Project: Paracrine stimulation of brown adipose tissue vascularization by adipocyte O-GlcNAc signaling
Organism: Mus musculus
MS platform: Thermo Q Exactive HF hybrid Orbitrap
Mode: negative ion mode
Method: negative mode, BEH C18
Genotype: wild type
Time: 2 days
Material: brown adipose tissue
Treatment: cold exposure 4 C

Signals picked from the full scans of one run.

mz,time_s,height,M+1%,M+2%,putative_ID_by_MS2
89.0244,8,4.5e5,-,-,
174.9561,14,5.0e5,-,-,
89.0244,15,4.6e5,-,-,
89.0244,16,4.3e5,-,-,
174.9561,18,4.9e5,-,-,
89.0244,20,4.5e5,-,-,
89.0244,26,4.4e5,-,-,
89.0244,28,4.3e5,-,-,
115.0036,34,9.1e5,-,-,
96.9599,34,4.4e5,-,-,
219.0116,34,4.2e5,-,-,
338.9886,34,1.5e6,6,2,C6H13O12P2-
368.9990,34,4.5e5,6,-,
332.0304,34,4.4e5,-,-,
191.0196,35,5.2e7,7,1,Citric acid; C6H8O7 [M-H]-
275.0211,35,8.6e6,7,-,
111.0087,35,4.8e6,5,-,C5H3O3-
96.9694,35,2.2e6,-,-,H2O4P-
333.0268,35,1.9e6,9,-,
274.0248,35,1.8e6,8,33,
194.9272,35,1.3e6,-,-,
71.0137,35,6.4e5,-,-,
391.0323,35,3.7e5,-,-,
96.9601,35,1.1e7,-,-,
115.0036,35,1.0e7,4,-,
132.0302,35,2.6e6,-,-,C4H7NO4 [M-H]-
356.9896,35,2.4e6,5,-,
336.0156,35,8.0e5,11,-,
393.0435,35,6.2e5,-,-,
128.0352,35,5.0e5,-,-,
78.9590,36,1.2e7,-,-,
519.0509,36,1.7e6,13,-,
366.0262,36,1.5e6,8,4,
188.0564,36,1.1e6,23,-,
98.9558,36,5.1e5,-,-,
319.0432,36,4.6e5,-,-,
133.0142,36,8.3e7,0,1,C4H5O5-
259.0220,36,4.0e7,6,2,
96.9602,36,1.1e7,-,-,
356.9991,36,9.3e6,5,2,C6H15O13P2-
289.0326,36,3.8e6,7,2,
102.0560,36,1.4e6,5,-,
387.0095,36,6.5e5,-,-,
387.0919,36,5.8e5,-,-,
489.0406,36,3.8e5,-,-,
133.0142,37,8.9e7,0,1,C4H5O5-
96.9695,37,8.0e7,0,1,H2O4P-
194.9463,37,2.3e7,-,-,
176.9359,37,2.3e7,0,1,
146.0459,37,2.2e7,5,1,C5H9NO4 [M-H]-
229.0116,37,6.6e6,5,1,
173.0091,37,6.3e6,6,-,C6H5O6-
611.1459,37,5.8e6,22,9,
129.0194,37,5.2e6,4,-,
147.0299,37,4.0e6,5,-,
134.0175,37,3.9e6,-,-,
188.0564,37,3.4e6,8,-,
128.0353,37,2.9e6,5,-,
289.1149,37,2.1e6,13,-,
273.0376,37,2.1e6,6,-,
85.0294,37,1.7e6,5,-,
230.5294,37,1.4e6,-,-,
462.0662,37,1.4e6,12,-,
292.9229,37,1.2e6,-,-,
158.9254,37,1.2e6,-,-,
305.0683,37,1.1e6,21,-,
171.0064,37,1.0e6,-,-,
425.0801,37,1.0e6,14,9,
326.9885,37,9.9e5,-,-,
565.0476,37,8.2e5,21,-,
211.0011,37,7.6e5,-,-,
205.0352,37,7.4e5,9,-,C7H9O7-
71.0138,37,7.0e5,-,-,
244.0224,37,5.4e5,-,-,
160.0615,37,4.7e5,-,-,
224.0232,37,4.1e5,-,-,
196.9506,37,4.0e5,-,-,
241.0116,37,3.8e5,-,-,
203.0672,37,3.7e5,-,-,
199.0012,37,3.6e5,-,-,
233.0775,37,3.6e5,-,-,
132.0302,37,1.6e7,4,1,C4H7NO4 [M-H]-
78.9590,37,1.5e7,-,-,
165.0404,37,2.3e6,4,-,
134.9433,37,2.2e6,-,-,
168.0431,37,1.8e6,-,-,
324.0933,37,1.6e6,12,-,
606.0736,37,1.5e6,21,-,
135.0299,37,9.9e5,-,-,
300.0486,37,8.9e5,-,-,
280.0352,37,7.3e5,-,-,
387.1171,37,6.9e5,16,-,
140.0118,37,6.5e5,-,-,
197.8078,37,6.4e5,-,-,
445.0524,37,6.2e5,-,-,
296.0076,37,6.1e5,-,-,
218.0351,37,5.9e5,-,-,
122.9759,37,5.6e5,-,-,
110.9853,37,5.4e5,-,-,
117.0194,37,5.0e5,-,-,
405.0499,37,4.0e5,-,-,
319.9607,37,3.7e5,-,-,
124.0074,38,2.7e8,0,4,C2H7NO3S [M-H]-
89.0244,38,2.0e7,6,1,
145.0619,38,8.8e6,9,-,C5H9N2O3-
221.9841,38,7.4e6,-,-,
384.0367,38,3.7e6,8,5,
472.0128,38,2.3e6,-,-,
346.9987,38,1.6e6,-,-,
245.0428,38,1.4e6,-,-,
307.0731,38,6.6e5,-,-,
354.0261,38,5.2e5,-,-,
444.9753,38,4.7e5,-,-,
195.8107,38,4.6e5,-,-,
161.0456,38,4.3e5,-,-,
196.0284,38,3.9e5,-,-,
228.0641,38,3.8e5,-,-,
249.0217,38,1.8e7,4,8,
125.0106,38,5.5e6,-,-,
104.0353,38,4.0e6,3,-,
215.0327,38,3.4e6,5,29,
499.0503,38,2.0e6,-,-,
125.0067,38,1.9e6,-,-,
131.0462,38,1.9e6,6,-,
214.0484,38,1.8e6,-,-,
381.1098,38,1.5e6,-,-,
79.9574,38,1.2e6,-,-,
125.0044,38,8.9e5,-,-,
322.0443,38,7.9e5,10,-,
292.0718,38,7.1e5,-,-,
432.0875,38,6.1e5,-,-,
87.0087,38,5.5e5,-,-,
106.9808,38,4.6e5,-,-,
597.0279,38,4.2e5,-,-,
152.9959,38,3.9e5,-,-,
126.9049,38,3.8e5,-,-,
501.0456,38,3.7e5,-,-,
89.0244,39,4.0e7,3,1,
285.1122,39,5.2e6,8,-,
410.1269,39,5.0e6,-,-,
146.0823,39,4.7e6,6,-,
225.0614,39,2.9e6,8,-,
196.0745,39,1.7e6,-,-,
302.1007,39,1.4e6,-,-,
127.0513,39,1.3e6,-,-,
258.0744,39,1.2e6,-,-,
242.0797,39,1.0e6,-,-,
383.0891,39,1.0e6,-,-,
252.0545,39,5.5e5,-,-,
198.0715,39,4.8e5,-,-,
286.0599,39,4.3e5,-,-,
187.0419,40,3.3e7,-,-,
271.0037,40,9.0e6,3,7,
186.0456,40,8.2e6,-,-,
231.0315,40,6.1e6,-,-,
206.1033,40,6.0e6,8,-,C8H16NO5-
181.9661,40,3.1e6,-,-,
286.9776,40,2.4e6,-,-,
243.9660,40,1.7e6,-,-,
230.0351,40,1.3e6,-,-,
183.9631,40,1.0e6,-,-,
74.0247,40,6.9e5,-,-,
256.0494,40,5.7e5,-,-,
244.0642,40,4.9e5,-,-,
197.9399,40,4.8e5,-,-,
174.0884,40,4.8e5,-,-,
154.9284,40,4.5e5,-,-,
275.0536,40,4.0e5,-,-,
250.1293,40,3.6e5,-,-,
118.0510,40,5.2e6,3,-,
323.0284,40,2.7e6,10,-,
128.0354,40,2.3e6,-,-,
179.0561,40,1.4e6,7,-,
292.0581,40,8.0e5,-,-,
265.0472,40,4.8e5,-,-,
92.9280,40,4.6e5,-,-,
201.0567,40,3.8e5,-,-,
189.0576,41,1.7e7,-,-,
154.0623,41,5.1e6,6,-,
191.9948,41,4.4e6,3,6,
201.0380,41,1.5e6,-,-,
279.0890,41,1.5e6,-,-,
236.0208,41,1.3e6,-,-,
269.0875,41,1.3e6,-,-,
213.0492,41,1.3e6,6,-,
310.1141,41,1.0e6,-,-,
230.0644,41,9.2e5,-,-,
139.9846,41,9.1e5,-,-,
164.9571,41,8.9e5,-,-,
472.0538,41,8.6e5,-,-,
277.0585,41,8.0e5,-,-,
188.0208,41,5.5e5,-,-,
157.0367,41,3.8e5,-,-,
347.0398,41,3.3e7,10,1,Inosine-5'-monophosphate; C10H13N4O8P [M-H]-
167.0211,41,1.1e7,4,-,Uric acid; C5H4N4O3 [M-H]-
103.0401,41,1.1e7,4,-,C4H7O3-
88.0404,41,7.6e6,3,-,
369.0217,41,7.1e6,9,-,
191.0732,41,6.9e6,-,-,
198.0496,41,5.2e6,6,2,
130.0622,41,3.8e6,-,-,
190.0769,41,1.8e6,-,-,
130.0510,41,1.5e6,-,-,
157.0119,41,1.3e6,-,-,
362.0505,41,1.2e6,-,-,
215.0536,41,1.0e6,-,-,
186.0384,41,9.8e5,-,-,
145.0507,41,9.7e5,-,-,
119.0350,41,8.1e5,-,-,
662.1573,41,7.4e5,23,-,
214.0235,41,7.2e5,-,-,
495.1003,41,6.9e5,31,-,
78.9590,41,6.8e5,-,-,
142.9986,41,6.7e5,-,-,
101.0244,41,5.9e5,-,-,
166.0180,41,5.3e5,-,-,
306.0763,41,5.1e5,-,-,
266.0367,41,4.5e5,-,-,
156.0279,41,4.4e5,-,-,
588.0746,41,4.4e5,-,-,
250.0364,41,4.2e5,-,-,
98.0070,41,4.0e5,-,-,
112.9857,42,4.5e7,-,-,C2F3O2-
128.9596,42,8.1e6,-,-,
116.0717,42,7.8e6,4,-,
135.0313,42,6.1e6,5,2,C5H3N4O-
243.0620,42,3.7e6,-,-,
171.0276,42,3.4e6,5,-,
384.9955,42,2.8e6,11,6,
111.0201,42,1.6e6,-,-,
199.0376,42,1.5e6,-,-,
437.0089,42,1.5e6,-,-,
452.9827,42,1.4e6,11,-,
114.0560,42,1.4e6,-,-,
125.0179,42,1.2e6,-,-,
346.0557,42,1.0e6,-,-,
182.0435,42,6.8e5,-,-,
259.0603,42,6.1e5,-,-,
172.0228,42,5.2e5,-,-,
520.9694,42,5.2e5,-,-,
283.0681,42,4.9e5,-,-,
289.0674,42,4.3e5,-,-,
266.0878,42,4.3e5,-,-,
222.0981,42,4.1e5,-,-,
267.0732,42,3.4e6,9,-,
184.0591,42,3.1e6,6,-,
102.9568,42,1.5e6,-,-,
207.9687,42,7.4e5,-,-,
222.0495,42,6.5e5,8,-,
335.0607,42,5.1e5,-,-,
104.9539,42,5.0e5,-,-,
200.0330,42,3.8e5,-,-,
151.0262,43,6.3e6,5,-,
180.0667,43,2.1e6,8,-,
213.0856,43,1.3e6,9,-,
203.0186,43,6.5e5,-,-,
248.0538,43,5.7e5,-,-,
259.9819,43,5.1e5,-,-,
327.9695,43,4.7e5,-,-,
238.9315,43,3.6e5,-,-,
112.9857,43,6.3e7,2,1,C2F3O2-
145.0983,43,1.7e6,-,-,
343.9435,43,5.0e5,-,-,
219.0134,43,3.6e5,-,-,
180.9731,44,8.6e6,3,1,C3HF3NaO4-
316.9478,44,3.4e6,5,1,
468.8962,44,8.5e5,8,-,
384.9352,44,7.9e5,7,-,
552.8568,44,7.6e5,10,14,
84.9907,44,4.8e5,-,-,
86.9863,44,4.7e5,-,-,
248.9602,44,1.2e7,4,1,
264.9341,44,8.3e6,4,6,
332.9218,44,4.4e6,5,7,
196.9470,44,2.6e6,3,8,
416.8830,44,1.8e6,7,14,
400.9091,44,1.5e6,7,8,
484.8701,44,1.4e6,9,13,
216.0311,44,1.1e6,5,-,
584.8058,44,5.0e5,12,37,
652.7943,44,4.3e5,-,-,
620.8465,44,3.9e5,-,-,
536.8831,44,3.9e5,-,-,
128.9596,45,1.2e7,2,7,
348.8957,45,3.3e6,5,14,
280.9081,45,3.0e6,4,13,
500.8438,45,1.2e6,8,21,
364.8696,45,1.2e6,6,21,
432.8569,45,1.1e6,6,17,
568.8322,45,8.0e5,9,20,
516.8175,45,5.9e5,10,28,
636.8202,45,5.4e5,12,22,
296.8821,45,5.3e5,-,-,
152.9782,45,4.3e5,-,-,
154.9739,45,4.1e5,-,-,
448.8307,45,3.7e5,-,-,
173.1044,46,1.9e6,-,-,C6H14N4O2 [M-H]-
114.9898,46,4.2e5,-,-,
212.9209,46,3.6e5,-,-,
112.9857,46,6.3e7,-,-,C2F3O2-
241.0917,46,7.0e5,8,-,
112.9857,48,2.8e7,-,-,C2F3O2-
173.1044,50,2.3e6,-,-,C6H14N4O2 [M-H]-
116.0717,50,1.2e6,-,-,
330.0781,50,7.8e5,-,-,
131.0826,50,5.5e5,5,-,
151.0262,52,2.9e6,-,-,
89.0244,53,1.2e6,-,-,
124.0074,54,1.1e6,-,-,C2H7NO3S [M-H]-
111.0201,54,7.1e5,5,-,
111.0201,56,6.6e5,-,-,
89.0244,57,1.2e6,-,-,
148.0440,58,1.7e6,5,5,
130.0874,59,8.4e5,-,-,
242.0781,60,4.8e5,8,-,
180.0667,60,6.4e6,9,1,Tyrosine; C9H11NO3 [M-H]-
135.0314,61,1.2e7,0,1,
136.0346,61,6.6e5,2,-,
133.0144,61,5.3e5,4,2,C4H5O5-
210.0441,61,3.9e5,7,4,C6H12NO5S-
130.0874,62,3.7e6,-,-,
152.0232,62,4.4e5,5,-,
151.0262,62,3.0e7,5,-,
89.0244,64,9.3e5,-,-,C3H5O3-
133.0143,64,4.9e5,-,-,C4H5O5-
130.0874,65,9.8e6,6,-,C6H12NO2-
243.0620,67,5.7e6,9,1,
279.0387,67,3.4e6,9,31,
306.0578,67,2.0e6,9,1,
89.0244,67,8.9e5,-,-,C3H5O3-
289.0675,67,8.4e5,10,1,
130.0874,67,1.2e7,7,-,C6H12NO2-
133.1062,67,1.5e6,0,-,
112.9857,67,3.7e5,-,-,
218.1033,69,1.4e6,-,-,pantothenic acid; C9H17NO5 [M-H]-
89.0244,69,8.8e5,-,-,C3H5O3-
133.1062,72,1.6e6,-,-,
130.0874,72,9.0e6,-,-,C6H12NO2-
89.0244,72,8.2e5,-,-,
89.0244,76,7.9e5,-,-,
89.0244,78,7.3e5,-,-,
89.0244,82,7.2e5,-,-,
130.0874,82,8.4e5,-,-,
89.0244,82,6.6e5,-,-,
89.0244,85,7.1e5,-,-,C3H5O3-
89.0244,86,7.0e5,-,-,C3H5O3-
89.0244,94,6.7e5,-,-,
130.0874,96,4.5e5,-,-,
89.0244,97,6.9e5,-,-,
267.0732,102,5.0e6,11,1,
330.0692,102,4.9e5,10,2,
89.0244,107,6.4e5,-,-,
89.0244,112,5.6e5,-,-,
190.0544,114,3.7e5,8,5,C7H13NO3S [M-H]-
89.0244,114,6.1e5,-,-,
174.9562,121,3.7e5,-,-,
89.0244,122,6.1e5,-,-,
89.0244,124,5.8e5,-,-,
89.0244,127,5.6e5,-,-,
89.0244,140,6.5e5,-,-,
146.9661,143,3.9e5,-,-,
89.0244,144,6.8e5,-,-,
173.1019,145,4.1e6,0,-,
147.0453,145,4.8e5,9,-,
164.0718,145,1.2e7,0,-,C9H11NO2 [M-H]-
165.0750,145,1.2e6,4,-,
89.0244,146,6.3e5,-,-,
146.9661,146,4.4e5,-,-,
383.1143,147,4.5e5,13,4,S-adenosylhomocysteine; C14H20N6O5S [M-H]-
89.0244,148,6.4e5,-,-,
283.0682,149,6.5e5,9,1,
174.9561,160,4.4e5,-,-,
89.0244,163,6.1e5,-,-,
495.1011,163,6.8e5,31,-,
182.0460,166,7.8e5,8,-,
89.0244,168,6.0e5,-,-,
89.0244,171,6.0e5,-,-,
182.0460,172,5.8e5,-,-,
209.9899,176,5.1e5,4,8,C5H8NO4S2-
221.0931,176,3.7e5,10,-,
212.0022,176,7.9e5,8,4,Indoxyl sulfate; C8H7NO4S [M-H]-
208.1139,178,9.5e6,12,1,
89.0244,178,6.7e5,-,-,
207.1077,178,6.1e5,9,12,
203.0827,180,4.7e6,12,1,Tryptophan; C11H12N2O2 [M-H]-
146.9661,180,5.2e5,-,-,
89.0244,186,5.7e5,-,-,
89.0244,189,6.1e5,-,-,
192.0667,196,4.2e5,11,-,C10H11NO3 [M-H]-
89.0244,197,6.1e5,-,-,
89.0244,200,6.0e5,-,-,
146.9661,200,4.0e5,-,-,
174.9562,202,4.4e5,-,-,
89.0244,206,5.8e5,-,-,
89.0244,208,6.0e5,-,-,
146.9661,209,4.3e5,-,-,
174.9561,209,4.3e5,-,-,
520.6071,210,3.7e5,38,-,
784.1536,216,3.6e6,30,6,
713.1727,216,1.1e6,23,7,
